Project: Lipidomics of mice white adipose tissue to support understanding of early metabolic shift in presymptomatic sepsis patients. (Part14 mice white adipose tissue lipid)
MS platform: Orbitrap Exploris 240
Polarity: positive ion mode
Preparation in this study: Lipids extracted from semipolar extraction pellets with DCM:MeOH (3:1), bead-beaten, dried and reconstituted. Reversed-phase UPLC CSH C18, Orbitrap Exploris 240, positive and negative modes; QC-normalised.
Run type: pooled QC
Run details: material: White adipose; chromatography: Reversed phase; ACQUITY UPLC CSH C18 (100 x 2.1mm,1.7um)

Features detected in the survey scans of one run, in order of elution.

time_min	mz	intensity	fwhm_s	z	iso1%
6.05	730.245	1.8e6	3	-	-
6.05	731.246	1.5e6	3	1	68
6.05	669.154	1.1e6	3	-	-
6.06	781.558	3.3e6	6	1	42
6.06	788.520	1.1e6	4	-	-
6.06	630.191	8.5e5	5	1	33
6.06	580.105	8.2e5	3	-	-
6.07	731.542	3.8e6	8	-	-
6.07	563.074	1.8e6	4	-	-
6.11	730.538	6.9e6	6	-	-
6.11	742.537	3.5e6	4	-	-
6.11	628.193	3.0e6	3	-	-
6.11	901.262	2.8e6	10	-	-
6.11	912.310	2.1e6	3	-	-
6.12	895.300	7.9e6	10	1	56
6.12	223.064	5.5e6	8	-	-
6.12	415.037	3.0e6	8	-	-
6.12	266.999	2.5e6	9	-	-
6.13	213.066	4.5e6	7	-	-
6.13	297.082	3.6e6	8	-	-
6.13	503.108	3.3e6	8	-	-
6.13	212.559	3.2e6	8	-	-
6.14	227.022	5.4e6	6	-	-
6.14	865.268	3.6e6	9	1	82
6.14	227.450	3.2e6	8	-	-
6.14	213.315	3.0e6	7	-	-
6.14	341.018	2.5e6	10	-	-
6.15	285.010	7.8e6	8	-	-
6.15	429.089	7.3e6	8	-	-
6.15	225.043	6.8e6	7	-	-
6.15	719.570	4.1e6	5	-	-
6.15	281.051	3.9e6	7	-	-
6.15	430.089	3.7e6	7	-	-
6.15	269.978	3.1e6	7	-	-
6.15	212.810	2.9e6	8	-	-
6.15	431.086	2.3e6	4	-	-
6.16	851.390	8.4e6	5	-	-
6.16	212.566	6.3e6	8	-	-
6.16	835.231	4.4e6	7	1	60
6.16	876.265	4.2e6	4	-	-
6.16	463.131	3.5e6	7	-	-
6.16	248.059	2.9e6	9	-	-
6.16	389.112	2.5e6	9	-	-
6.16	286.009	2.5e6	5	-	-
6.16	577.127	2.2e6	7	-	-
6.17	864.266	5.0e6	9	-	-
6.17	212.816	4.1e6	8	-	-
6.17	902.264	2.6e6	5	-	-
6.17	212.937	2.2e6	9	-	-
6.18	308.026	4.4e6	8	-	-
6.18	739.547	2.9e6	5	-	-
6.18	742.537	1.8e6	7	-	-
6.19	911.313	4.6e6	10	-	-
6.21	720.496	7.4e6	7	1	50
6.21	738.543	4.2e6	9	-	-
6.24	239.095	1.1e6	5	-	-
6.25	718.539	3.4e6	11	1	35
6.25	670.241	2.3e6	29	-	-
6.25	763.181	1.1e6	9	-	-
6.26	519.139	6.3e6	6	1	47
6.26	609.189	3.4e6	6	1	56
6.26	654.248	2.1e6	4	1	49
6.26	973.165	7.4e5	5	-	-
6.27	582.473	1.7e6	6	1	49
6.27	669.155	1.4e6	4	-	-
6.27	925.272	7.8e5	5	-	-
6.27	556.174	6.6e5	22	-	-
6.28	568.457	1.9e6	6	-	-
6.28	554.176	1.6e6	55	-	-
6.28	727.234	1.5e6	7	-	-
6.28	769.280	6.8e5	5	-	-
6.29	563.074	7.2e6	5	1	48
6.29	745.261	6.4e6	8	1	71
6.29	579.106	5.4e6	6	1	58
6.29	728.231	3.9e6	6	1	71
6.29	707.169	3.1e6	8	-	-
6.29	758.276	2.4e6	7	1	52
6.29	475.004	2.3e6	5	1	33
6.29	655.196	1.8e6	5	1	55
6.29	769.140	1.7e6	6	-	-
6.29	637.184	1.0e6	4	1	54
6.29	771.139	9.5e5	6	-	-
6.30	723.143	6.9e6	8	1	61
6.30	716.230	8.9e5	6	-	-
6.30	710.168	7.7e5	8	-	-
6.30	612.164	7.6e5	8	-	-
6.30	890.575	6.2e5	4	-	-
6.31	708.170	2.4e6	8	-	-
6.31	681.473	1.0e6	5	-	-
6.31	1042.279	8.7e5	10	-	-
6.32	790.574	1.4e6	10	-	-
6.32	688.526	9.4e5	10	-	-
6.32	804.551	8.0e5	7	-	-
6.32	928.250	6.7e5	5	1	42
6.33	968.260	5.1e6	7	1	88
6.33	768.553	3.6e6	7	1	57
6.33	801.161	3.5e6	6	1	74
6.33	729.122	2.7e6	6	-	-
6.33	730.124	2.1e6	6	-	-
6.33	622.504	1.2e6	7	1	55
6.33	877.160	1.1e6	7	1	65
6.33	555.177	1.0e6	36	-	-
6.33	926.255	9.6e5	7	-	-
6.33	509.476	6.8e5	7	-	-
6.34	857.130	1.7e6	11	1	78
6.34	731.122	1.6e6	5	1	55
6.34	726.531	1.5e6	7	1	57
6.34	934.128	7.5e5	5	-	-
6.36	628.193	2.0e6	4	1	65
6.36	954.241	1.3e6	7	1	75
6.36	927.252	9.1e5	6	-	-
6.36	933.127	7.1e5	7	-	-
6.36	678.567	6.7e5	7	-	-
6.37	864.227	5.2e6	11	1	79
6.37	940.229	2.6e6	8	1	82
6.37	841.154	1.6e6	10	1	84
6.37	508.473	1.6e6	7	-	-
6.37	526.483	9.0e5	7	1	41
6.37	935.126	8.2e5	7	1	52
6.38	730.208	2.6e6	5	1	64
6.39	986.216	4.1e6	12	1	87
6.39	714.507	1.3e6	9	1	42
6.39	1015.248	7.7e5	8	-	-
6.40	648.254	1.5e6	6	1	54
6.40	910.219	1.1e6	9	1	92
6.41	646.505	9.6e5	6	1	40
6.41	702.569	7.4e5	6	1	67
6.42	654.247	3.7e6	4	1	60
6.42	1014.249	1.1e6	6	-	-
6.42	620.465	9.7e5	8	1	41
6.42	1016.247	8.6e5	8	1	66
6.43	867.226	1.6e6	14	1	59
6.43	788.232	1.3e6	5	1	78
6.43	450.431	7.6e5	6	-	-
6.43	647.145	6.4e5	5	-	-
6.45	744.174	9.5e5	5	-	-
6.45	521.137	9.5e5	12	-	-
6.46	892.258	4.1e6	7	1	89
6.46	522.151	1.9e6	6	1	46
6.46	520.140	1.4e6	7	-	-
6.46	743.173	1.2e6	5	-	-
6.46	745.175	9.8e5	5	-	-
6.46	560.903	6.7e5	3	2	59
6.46	596.222	6.2e5	52	-	-
6.47	842.199	9.2e5	5	-	-
6.49	671.242	1.7e6	21	1	65
6.49	973.165	8.9e5	5	1	53
6.50	740.559	3.3e6	8	1	46
6.50	550.520	1.9e6	6	1	42
6.50	477.430	9.9e5	6	-	-
6.50	764.522	9.5e5	17	1	64
6.50	746.219	8.3e5	8	-	-
6.51	494.457	5.8e6	6	1	41
6.51	593.158	3.0e6	6	1	57
6.51	727.141	1.6e6	12	1	52
6.52	716.229	2.3e6	10	1	72
6.52	684.203	1.6e6	9	-	-
6.52	522.488	1.5e6	6	-	-
6.52	791.122	8.1e5	8	-	-
6.53	724.143	8.0e6	10	-	-
6.53	725.142	6.9e6	10	-	-
6.53	475.004	6.1e6	6	1	37
6.53	747.260	4.0e6	12	-	-
6.53	612.164	3.2e6	8	1	42
6.53	672.174	3.0e6	6	1	29
6.53	203.086	2.2e6	9	-	-
6.53	727.235	2.1e6	6	-	-
6.53	523.098	2.0e6	7	1	45
6.53	769.141	2.0e6	9	-	-
6.53	770.141	1.9e6	8	1	63
6.53	749.258	9.4e5	8	-	-
6.53	400.986	8.5e5	6	-	-
6.53	489.056	7.2e5	6	-	-
6.53	227.450	6.8e5	6	-	-
6.53	798.157	6.3e5	10	-	-
6.54	655.195	5.1e6	7	1	61
6.54	704.316	1.0e6	6	-	-
6.54	239.095	7.1e5	6	-	-
6.55	653.145	7.8e6	6	1	40
6.55	703.150	3.7e6	7	-	-
6.55	704.147	2.8e6	6	-	-
6.55	832.585	2.0e6	12	1	67
6.55	418.996	1.1e6	6	-	-
6.56	671.174	6.9e6	6	-	-
6.56	567.070	8.5e5	7	-	-
6.56	618.154	7.9e5	6	-	-
6.57	758.276	5.0e6	10	1	67
6.57	726.140	3.2e6	10	-	-
6.57	748.259	1.7e6	12	-	-
6.57	594.473	1.5e6	5	1	47
6.57	765.563	9.9e5	12	-	-
6.57	583.104	6.9e5	8	-	-
6.57	882.602	6.7e5	6	-	-
6.59	759.591	3.9e6	5	1	55
6.59	570.548	2.0e6	6	1	39
6.59	742.563	1.3e6	5	-	-
6.59	777.562	1.0e6	6	-	-
6.59	636.520	9.4e5	6	-	-
6.61	764.560	2.2e6	13	-	-
6.61	688.527	2.0e6	12	1	45
6.61	794.570	1.4e6	11	1	47
6.61	778.533	8.5e5	7	-	-
6.61	790.535	6.4e5	4	-	-
6.61	762.178	6.3e5	18	-	-
6.63	746.512	5.2e6	6	1	56
6.63	776.559	2.4e6	6	-	-
6.63	736.584	1.1e6	6	1	60
6.63	706.539	1.1e6	6	1	54
6.63	659.491	7.5e5	6	-	-
6.64	629.195	1.7e6	80	-	-
6.64	552.499	6.6e5	5	-	-
6.65	766.574	5.4e6	8	1	45
6.65	973.164	1.4e6	6	1	84
6.65	972.165	1.2e6	8	-	-
6.65	371.264	1.0e6	5	2	33
6.65	714.506	6.7e5	12	-	-
6.66	986.216	2.7e6	8	1	88
6.66	904.591	1.0e6	6	1	46
6.66	722.512	7.7e5	8	-	-
6.66	1063.215	7.2e5	16	1	81
6.67	369.352	4.1e6	9	1	32
6.67	716.558	2.0e6	25	-	-
6.67	892.301	1.4e6	8	1	72
6.67	1044.275	6.3e5	6	1	59
6.68	750.565	1.4e6	6	1	45
6.68	878.576	8.7e5	6	1	45
6.68	718.479	6.6e5	6	1	49
6.69	725.557	3.8e6	6	1	46
6.70	1000.268	5.5e6	8	1	99
6.70	1056.331	7.8e5	6	1	79
6.70	1030.298	7.4e5	5	1	56
6.70	1029.301	7.0e5	5	-	-
6.70	1014.249	6.5e5	6	1	66
6.71	928.592	1.5e6	7	1	49
6.71	630.193	1.1e6	61	-	-
6.71	717.562	7.8e5	25	-	-
6.71	494.457	7.7e5	6	1	52
6.72	628.194	2.8e6	157	-	-
6.74	714.543	3.4e6	25	1	45
6.74	878.163	6.2e5	6	1	71
6.75	801.162	2.3e6	6	1	80
6.75	893.191	1.5e6	7	1	90
6.75	841.154	9.7e5	6	1	76
6.77	864.230	4.0e6	6	1	86
6.77	892.256	2.6e6	6	1	75
6.77	580.192	1.0e6	7	1	49
6.77	859.127	7.7e5	6	1	59
6.78	640.231	8.3e6	6	1	64
6.78	520.225	4.2e6	6	1	39
6.78	878.242	1.4e6	6	1	86
6.78	594.473	1.3e6	8	1	36
6.78	638.536	1.1e6	7	1	44
6.78	857.129	8.7e5	7	-	-
6.78	858.129	8.4e5	6	-	-
6.79	740.522	2.5e6	8	1	49
6.79	828.552	1.6e6	7	1	53
6.80	694.598	7.0e5	6	1	45
6.82	972.257	1.5e6	14	-	-
6.82	770.569	9.2e5	12	1	53
6.84	954.244	3.0e6	12	1	80
6.84	917.151	1.3e6	9	1	85
6.85	968.259	6.1e6	12	1	92
6.85	910.218	5.8e6	16	1	88
6.85	940.228	5.6e6	15	1	88
6.85	933.126	1.6e6	12	1	89
6.85	973.257	7.5e5	10	1	37
6.86	893.302	7.5e5	20	-	-
6.88	812.323	2.5e6	6	1	80
6.89	1164.137	2.6e6	7	1	106
6.89	894.301	6.3e5	20	-	-
6.89	477.430	6.3e5	9	1	33
6.91	1220.200	8.9e5	7	1	111
6.95	760.201	6.5e6	7	1	69
6.95	722.512	1.4e6	26	-	-
6.96	1015.249	1.2e6	11	1	91
6.96	788.233	1.1e6	6	1	79
6.96	938.253	9.5e5	16	1	84
6.97	832.585	8.2e6	14	-	-
6.97	738.647	6.6e6	9	1	47
6.97	1000.268	3.2e6	8	1	91
6.98	875.181	1.0e6	7	1	76
6.99	986.216	6.5e6	12	1	89
6.99	1074.287	1.6e6	14	1	101
6.99	966.280	9.7e5	7	1	89
7.00	833.589	4.4e6	14	1	31
7.00	744.554	3.5e6	9	1	45
7.00	1042.278	1.9e6	11	1	97
7.00	1014.248	1.1e6	12	-	-
7.00	592.494	1.0e6	7	1	40
7.00	694.598	6.3e5	8	1	44
7.00	1017.247	6.3e5	13	1	57
7.03	702.542	8.7e5	9	-	-
7.04	836.544	3.9e6	9	1	55
7.04	620.489	1.5e6	6	1	43
7.04	676.552	6.9e5	7	1	41
7.05	686.219	8.1e6	9	1	63
7.05	580.192	8.5e5	7	1	53
7.06	748.185	1.1e6	11	1	47
7.06	729.590	8.5e5	9	-	-
7.08	896.163	6.5e5	6	-	-
7.09	1063.224	7.2e5	17	-	-
7.10	1061.233	1.4e6	5	-	-
7.10	820.170	8.1e5	18	-	-
7.10	752.561	7.8e5	5	1	77
7.12	892.302	1.0e6	20	-	-
7.12	909.312	7.9e5	8	-	-
7.12	673.500	7.9e5	8	-	-
7.13	747.188	1.9e6	9	-	-
7.13	755.537	1.5e6	7	-	-
7.13	897.167	6.4e5	8	-	-
7.14	816.509	6.3e5	8	-	-
7.15	431.086	1.3e6	7	-	-
7.15	731.241	9.9e5	4	-	-
7.15	751.213	7.4e5	10	-	-
7.16	746.190	4.9e6	9	-	-
7.16	745.192	4.6e6	6	-	-
7.16	359.029	4.2e6	7	-	-
7.16	754.534	3.3e6	9	-	-
7.16	729.235	1.2e6	5	-	-
7.16	893.258	8.4e5	8	-	-
7.16	723.516	8.1e5	7	-	-
7.16	227.452	7.1e5	4	-	-
7.16	582.473	7.0e5	8	-	-
7.16	821.275	6.4e5	10	-	-
7.17	429.089	5.4e6	7	-	-
7.17	837.199	3.4e6	12	-	-
7.17	445.120	3.1e6	8	1	40
7.17	766.189	2.9e6	7	1	78
7.17	203.086	2.8e6	8	-	-
7.17	430.089	2.8e6	6	-	-
7.17	730.243	1.1e6	7	-	-
7.17	285.010	1.1e6	5	-	-
7.17	268.978	1.1e6	8	-	-
7.17	840.194	9.5e5	9	-	-
7.17	528.500	7.0e5	8	-	-
7.18	792.248	6.1e6	7	1	50
7.18	355.070	4.5e6	8	1	26
7.18	765.192	3.6e6	8	-	-
7.18	771.276	2.6e6	7	-	-
7.18	299.062	2.4e6	8	1	22
7.18	758.277	2.1e6	7	-	-
7.18	759.279	1.9e6	6	-	-
7.18	770.278	1.8e6	6	-	-
7.18	297.083	1.6e6	8	-	-
7.18	651.145	1.6e6	8	-	-
7.18	734.515	1.4e6	8	1	57
7.18	225.043	1.3e6	5	-	-
7.18	684.204	1.3e6	7	-	-
7.18	652.147	1.2e6	7	1	52
7.18	866.227	1.2e6	9	-	-
7.18	864.232	1.0e6	11	-	-
7.18	749.216	9.9e5	9	1	70
7.18	631.194	6.7e5	12	-	-
7.18	227.449	6.7e5	9	-	-
7.18	766.572	6.6e5	11	-	-
7.19	785.285	1.7e6	9	-	-
7.19	816.264	1.6e6	7	-	-
7.19	804.324	1.4e6	8	-	-
7.19	360.029	1.2e6	8	-	-
7.19	519.139	1.1e6	9	-	-
7.19	892.260	9.7e5	5	-	-
7.19	341.018	6.9e5	9	-	-
7.19	361.025	6.4e5	9	-	-
7.21	791.249	7.0e6	7	-	-
7.21	836.199	4.7e6	12	-	-
7.21	819.279	1.2e6	43	1	83
7.21	520.140	7.1e5	8	-	-
7.22	838.200	3.0e6	12	1	54
7.22	817.266	1.2e6	6	-	-
7.22	909.544	9.8e5	6	1	50
7.22	909.312	8.6e5	7	-	-
7.22	966.281	8.3e5	3	1	49
7.23	904.591	8.5e6	7	1	50
7.23	968.261	2.3e6	7	1	73
7.23	940.232	1.1e6	9	1	77
7.25	910.219	2.8e6	6	1	91
7.25	887.565	1.9e6	6	1	47
7.25	627.535	1.3e6	7	1	48
7.25	770.568	1.3e6	15	-	-
7.25	1064.217	7.9e5	25	-	-
7.25	815.213	6.7e5	7	-	-
7.25	816.216	6.7e5	10	-	-
7.26	892.303	1.1e6	18	-	-
7.26	925.514	6.3e5	4	-	-
7.28	906.315	2.0e6	20	1	87
7.28	894.300	6.7e5	10	-	-
7.29	1000.267	2.9e6	8	1	91
7.29	1074.288	1.3e6	7	1	87
7.30	804.551	8.0e6	7	1	50
7.30	651.438	8.2e5	7	1	36
7.31	820.526	2.1e6	7	1	47
7.31	630.510	1.8e6	7	1	41
7.31	635.465	9.5e5	7	1	47
7.31	866.525	7.4e5	10	1	41
7.32	672.497	2.3e6	10	1	46
7.32	762.530	7.8e5	7	1	44
7.33	862.288	4.9e6	7	1	78
7.36	781.554	1.3e6	7	-	-
7.36	740.559	6.5e5	18	1	38
7.38	722.512	1.6e6	12	1	43
